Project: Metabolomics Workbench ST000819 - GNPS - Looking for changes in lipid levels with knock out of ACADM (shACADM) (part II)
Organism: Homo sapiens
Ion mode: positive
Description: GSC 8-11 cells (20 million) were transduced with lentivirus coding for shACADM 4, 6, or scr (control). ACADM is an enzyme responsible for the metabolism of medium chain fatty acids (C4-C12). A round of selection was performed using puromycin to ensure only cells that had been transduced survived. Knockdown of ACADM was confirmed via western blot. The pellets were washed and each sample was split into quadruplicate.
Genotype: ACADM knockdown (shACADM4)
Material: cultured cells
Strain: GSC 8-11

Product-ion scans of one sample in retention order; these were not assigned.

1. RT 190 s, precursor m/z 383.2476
383.2513 = 23%, 324.2278 = 4%, 323.2252 = 100%, 309.2166 = 5%

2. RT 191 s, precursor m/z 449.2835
449.2835 = 58%, 389.2599 = 25%, 367.2810 = 100%, 315.2253 = 8%, 104.9940 = 10%, 59.0624 = 12%

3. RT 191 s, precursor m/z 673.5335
673.5323 = 74%, 613.4948 = 4%, 389.2650 = 5%, 367.2815 = 17%, 329.2425 = 100%

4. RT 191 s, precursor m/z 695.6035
695.5936 = 46%, 635.4878 = 4%, 580.5364 = 24%, 351.3079 = 100%

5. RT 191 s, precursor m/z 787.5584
787.5585 = 100%, 727.5425 = 26%, 667.5176 = 6%, 653.5048 = 8%, 635.4956 = 6%, 443.2668 = 67%, 402.3319 = 3%, 401.2566 = 4%, 383.2395 = 5%, 309.2107 = 13%

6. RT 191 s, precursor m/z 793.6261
793.6242 = 58%, 408.3072 = 100%, 362.3022 = 22%, 294.1671 = 5%, 266.1718 = 19%, 250.1772 = 41%, 249.1685 = 5%, 222.1825 = 4%, 221.1743 = 52%, 220.1664 = 8%

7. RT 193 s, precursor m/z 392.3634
392.3641 = 9%, 351.3106 = 8%, 346.3262 = 5%, 280.1589 = 11%, 279.1595 = 5%, 250.1996 = 24%, 234.2035 = 100%, 233.1971 = 8%, 232.1824 = 4%, 206.2084 = 4%, 205.2005 = 11%, 204.1938 = 27%, 168.0356 = 5%, 167.0345 = 9%, 150.0260 = 39%, 149.0230 = 83%, 59.0642 = 9%

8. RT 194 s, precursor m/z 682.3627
682.3608 = 41%, 665.3347 = 11%, 609.2726 = 100%, 553.2111 = 13%, 407.1014 = 47%, 351.0391 = 50%

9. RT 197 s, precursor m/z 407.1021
407.1009 = 60%, 351.0380 = 100%, 189.0276 = 4%, 163.0151 = 4%

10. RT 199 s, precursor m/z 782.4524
782.4482 = 100%, 397.2937 = 7%, 234.2025 = 3%, 184.0708 = 2%, 118.1223 = 32%, 118.0934 = 2%

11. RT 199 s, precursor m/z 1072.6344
1072.6293 = 93%, 687.3129 = 61%, 682.3582 = 69%, 665.3332 = 12%, 609.2688 = 100%, 408.3060 = 15%, 407.1012 = 16%, 351.0370 = 10%

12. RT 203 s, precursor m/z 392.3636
392.3608 = 7%, 280.1620 = 9%, 279.1575 = 4%, 168.0370 = 8%, 167.0326 = 13%, 150.0261 = 52%, 149.0226 = 100%, 59.0633 = 9%

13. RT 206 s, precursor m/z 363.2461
333.2917 = 100%, 332.2868 = 8%, 328.2533 = 12%, 285.9406 = 5%, 280.2107 = 12%, 251.1275 = 5%, 251.0426 = 17%, 242.9752 = 16%, 242.9554 = 11%, 238.1593 = 4%, 149.0234 = 27%

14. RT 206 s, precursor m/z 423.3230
423.3225 = 100%, 406.4195 = 3%, 406.3712 = 5%, 405.3651 = 13%, 388.3647 = 4%, 388.3383 = 5%, 382.2917 = 4%, 365.3293 = 3%, 363.2348 = 1%, 362.9315 = 5%, 336.2407 = 1%, 302.9696 = 2%, 250.1756 = 8%, 214.9844 = 6%, 149.0273 = 2%, 114.0951 = 3%, 114.0882 = 1%, 101.1085 = 2%, 84.0801 = 2%

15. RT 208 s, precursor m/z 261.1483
244.1972 = 5%, 244.1553 = 7%, 244.1283 = 5%, 243.2079 = 15%, 243.1523 = 23%, 226.1788 = 12%, 226.1451 = 8%, 226.1059 = 10%, 220.0666 = 5%, 220.0498 = 6%, 201.0594 = 13%, 201.0245 = 24%, 200.0578 = 11%, 200.0197 = 7%, 160.0345 = 29%, 159.9974 = 23%, 159.0343 = 18%, 158.9969 = 32%, 142.0338 = 6%, 141.0036 = 20%, 140.0009 = 26%, 99.9790 = 27%, 98.9751 = 100%, 88.1131 = 7%, 54.9934 = 5%

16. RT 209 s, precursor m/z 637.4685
637.4661 = 100%, 629.4446 = 1%, 628.9503 = 14%, 620.5977 = 1%, 620.4291 = 1%, 606.9384 = 1%, 581.2524 = 1%, 577.3730 = 3%, 575.2064 = 1%, 547.2112 = 1%, 502.8111 = 2%, 496.3988 = 2%, 449.1539 = 2%, 385.3729 = 2%, 341.3428 = 2%, 328.0817 = 5%, 327.0765 = 3%, 327.0017 = 1%, 311.3157 = 2%, 311.3024 = 1%, 310.3164 = 1%, 309.1937 = 1%, 265.1488 = 2%, 250.9973 = 1%, 221.1450 = 1%, 177.1105 = 3%, 133.0872 = 3%, 89.0596 = 2%

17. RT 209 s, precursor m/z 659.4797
659.4802 = 100%, 657.3482 = 1%, 650.9720 = 5%, 642.4614 = 3%, 624.3849 = 2%, 624.2809 = 2%, 599.3197 = 1%, 599.2471 = 1%, 599.2213 = 2%, 597.3156 = 2%, 597.2449 = 1%, 555.2585 = 8%, 555.2320 = 1%, 555.2119 = 2%, 539.2079 = 3%, 350.3362 = 8%, 350.2696 = 3%, 350.2194 = 2%, 350.0560 = 6%, 349.3299 = 2%, 349.2692 = 2%, 349.1848 = 1%, 349.0628 = 1%, 348.9580 = 1%, 333.2975 = 1%, 177.1238 = 1%, 140.1077 = 1%, 133.0853 = 2%, 127.1434 = 1%

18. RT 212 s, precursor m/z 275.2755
275.2732 = 100%, 256.9669 = 7%, 256.9536 = 1%, 233.1488 = 3%, 233.1132 = 4%, 216.1418 = 1%, 215.1366 = 3%, 215.0386 = 11%, 215.0021 = 3%, 214.9586 = 7%, 198.1078 = 7%, 196.9209 = 3%, 191.1767 = 2%, 177.1638 = 3%, 163.1497 = 3%, 154.9919 = 3%, 154.9756 = 14%, 149.1301 = 1%, 149.1235 = 6%, 135.1127 = 9%, 131.9673 = 3%, 128.9506 = 7%, 123.1216 = 1%, 121.1030 = 7%, 113.9485 = 11%, 109.0961 = 3%, 107.0866 = 2%, 98.9788 = 1%, 95.0834 = 2%, 93.0685 = 3%, 88.1211 = 3%, 88.1104 = 4%, 83.0870 = 2%, 81.0732 = 3%, 79.0601 = 8%, 67.0569 = 4%

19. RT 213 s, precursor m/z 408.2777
408.2773 = 56%, 391.2830 = 55%, 348.2563 = 28%, 279.1573 = 11%, 167.0324 = 15%, 149.0227 = 100%

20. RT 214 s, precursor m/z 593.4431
593.4415 = 100%, 591.3620 = 2%, 584.9225 = 35%, 533.1999 = 2%, 531.2073 = 2%, 458.7773 = 5%, 397.2331 = 3%, 353.2135 = 2%, 310.3054 = 7%, 309.2030 = 2%, 284.2940 = 11%, 265.1582 = 5%, 221.1362 = 3%, 177.1052 = 3%, 133.1017 = 2%, 133.0889 = 2%, 89.0613 = 3%

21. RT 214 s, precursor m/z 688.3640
688.3687 = 100%, 671.3435 = 76%, 551.2836 = 50%, 549.2719 = 18%, 533.2668 = 3%, 511.2413 = 5%, 503.2968 = 3%, 483.1806 = 4%, 431.2291 = 30%, 413.2190 = 7%, 411.1988 = 3%, 405.1797 = 3%, 395.1980 = 7%, 389.1778 = 5%, 381.1858 = 4%, 379.3141 = 4%, 285.1716 = 12%, 105.0702 = 10%

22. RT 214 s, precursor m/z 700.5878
391.2833 = 100%, 279.1591 = 11%, 261.1476 = 4%, 167.0343 = 13%, 149.0225 = 34%

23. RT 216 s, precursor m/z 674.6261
674.6252 = 45%, 365.3230 = 100%, 316.3183 = 15%

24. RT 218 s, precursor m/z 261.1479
226.1814 = 19%, 220.0969 = 10%, 202.1096 = 7%, 201.0643 = 8%, 201.0295 = 7%, 160.0355 = 27%, 159.9997 = 22%, 159.0329 = 24%, 158.9946 = 23%, 141.0404 = 6%, 141.0069 = 30%, 140.0026 = 32%, 103.1322 = 5%, 99.9782 = 26%, 98.9760 = 100%

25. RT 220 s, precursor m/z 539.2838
539.2828 = 38%, 479.2645 = 100%, 405.2255 = 22%, 381.2936 = 6%, 213.0017 = 5%

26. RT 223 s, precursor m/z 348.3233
348.3279 = 100%, 331.2846 = 24%, 331.2543 = 1%, 331.2294 = 7%, 331.0050 = 18%, 320.3419 = 4%, 313.2744 = 20%, 271.2116 = 4%, 254.9880 = 3%, 252.9924 = 1%, 247.0045 = 2%, 176.9847 = 2%, 154.1288 = 1%, 153.0915 = 1%, 137.0557 = 3%, 125.0991 = 2%, 123.1157 = 2%, 113.0645 = 2%, 113.0567 = 3%, 112.0763 = 3%, 109.0979 = 1%, 98.9897 = 3%, 98.9834 = 5%, 81.0727 = 4%, 71.0868 = 2%, 69.0770 = 2%

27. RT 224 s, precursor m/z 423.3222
405.3411 = 6%, 88.1137 = 100%, 88.0762 = 11%

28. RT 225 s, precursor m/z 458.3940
441.3456 = 29%, 441.2774 = 33%, 423.2755 = 32%, 416.2258 = 11%, 414.2614 = 5%, 413.3628 = 22%, 402.2233 = 8%, 399.2440 = 10%, 398.2929 = 100%, 360.9612 = 5%, 346.9338 = 12%, 324.2274 = 54%, 315.1804 = 11%, 285.1677 = 4%, 213.1911 = 6%, 181.0860 = 7%, 132.1384 = 17%, 118.1246 = 5%, 115.0781 = 4%, 88.1141 = 33%, 71.0904 = 4%, 59.0621 = 32%

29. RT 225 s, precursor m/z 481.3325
481.3303 = 28%, 463.3376 = 7%, 463.3169 = 4%, 446.3669 = 9%, 437.2574 = 4%, 421.2710 = 13%, 420.9763 = 6%, 327.2875 = 100%, 271.2667 = 5%, 88.1161 = 6%

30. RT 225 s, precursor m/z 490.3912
490.3883 = 100%, 473.3973 = 13%, 455.3350 = 3%, 437.2632 = 2%, 391.2750 = 2%, 207.0961 = 3%, 183.1377 = 5%, 155.1268 = 2%, 149.0244 = 3%, 100.1135 = 44%, 83.0870 = 4%

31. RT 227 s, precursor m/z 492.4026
492.4022 = 79%, 475.2938 = 60%, 434.2901 = 4%, 419.2332 = 23%, 363.1746 = 38%, 358.3051 = 13%, 307.1049 = 12%, 251.0458 = 12%, 149.0220 = 5%, 102.1278 = 100%

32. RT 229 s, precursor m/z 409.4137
409.4153 = 9%, 392.2892 = 95%, 280.1630 = 8%, 279.1601 = 5%, 262.1541 = 6%, 168.0369 = 12%, 167.0318 = 19%, 150.0256 = 43%, 149.0228 = 100%, 74.0984 = 11%, 71.0865 = 5%

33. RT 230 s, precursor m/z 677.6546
677.6542 = 28%, 342.3322 = 100%, 184.0720 = 5%

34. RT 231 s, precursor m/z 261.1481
244.1790 = 7%, 244.1327 = 7%, 220.0648 = 7%, 201.0633 = 17%, 201.0305 = 13%, 200.0591 = 8%, 200.0335 = 4%, 177.0050 = 8%, 160.0347 = 23%, 160.0004 = 43%, 159.0343 = 8%, 158.9957 = 35%, 152.1109 = 5%, 149.0239 = 7%, 142.0468 = 16%, 141.0086 = 18%, 140.9998 = 10%, 139.9992 = 26%, 132.0652 = 7%, 102.1273 = 4%, 99.9825 = 33%, 98.9766 = 100%

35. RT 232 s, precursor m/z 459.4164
459.4115 = 100%, 442.3011 = 5%, 441.3222 = 5%, 424.3741 = 5%, 399.2852 = 7%, 350.3354 = 25%, 272.2203 = 14%, 256.2236 = 8%, 255.2192 = 10%, 161.1315 = 3%, 160.0636 = 3%, 133.1483 = 4%, 133.1118 = 6%, 125.0905 = 4%, 97.1050 = 6%, 95.0864 = 2%, 88.1139 = 3%, 69.0460 = 3%

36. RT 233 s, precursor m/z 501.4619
501.4603 = 100%, 484.3485 = 5%, 443.3466 = 5%, 441.3269 = 5%, 413.2541 = 5%, 358.3036 = 5%, 111.0949 = 5%, 102.1265 = 2%, 88.1135 = 53%

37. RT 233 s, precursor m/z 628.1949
628.1925 = 89%, 611.1628 = 5%, 593.1599 = 9%, 445.1193 = 25%, 429.0858 = 16%, 371.0996 = 100%, 355.0695 = 78%, 341.0180 = 16%, 297.0828 = 9%, 281.0520 = 16%, 266.9981 = 14%, 241.0724 = 4%, 223.0634 = 23%, 207.0304 = 5%

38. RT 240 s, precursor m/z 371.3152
354.3435 = 35%, 354.2272 = 10%, 353.3485 = 38%, 330.3392 = 58%, 259.1880 = 19%, 241.1926 = 4%, 241.1795 = 4%, 147.0629 = 19%, 129.0534 = 51%, 111.0466 = 39%, 101.1180 = 8%, 101.0583 = 8%, 88.1127 = 15%, 59.0633 = 100%

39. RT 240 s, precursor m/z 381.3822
381.3808 = 100%, 364.2768 = 20%, 364.2088 = 15%, 364.1778 = 4%, 298.1293 = 7%, 294.1896 = 12%, 277.0995 = 6%, 269.1905 = 3%, 261.0258 = 3%, 260.9584 = 15%, 216.9297 = 7%, 196.1229 = 9%, 195.1210 = 18%, 172.9419 = 16%, 143.1511 = 3%, 102.1267 = 3%, 88.1149 = 14%

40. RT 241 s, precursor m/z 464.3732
464.3720 = 100%, 447.3764 = 3%, 446.3709 = 13%, 429.3762 = 3%, 429.3582 = 3%, 355.0690 = 4%, 343.0118 = 3%, 281.0547 = 4%, 74.0980 = 59%
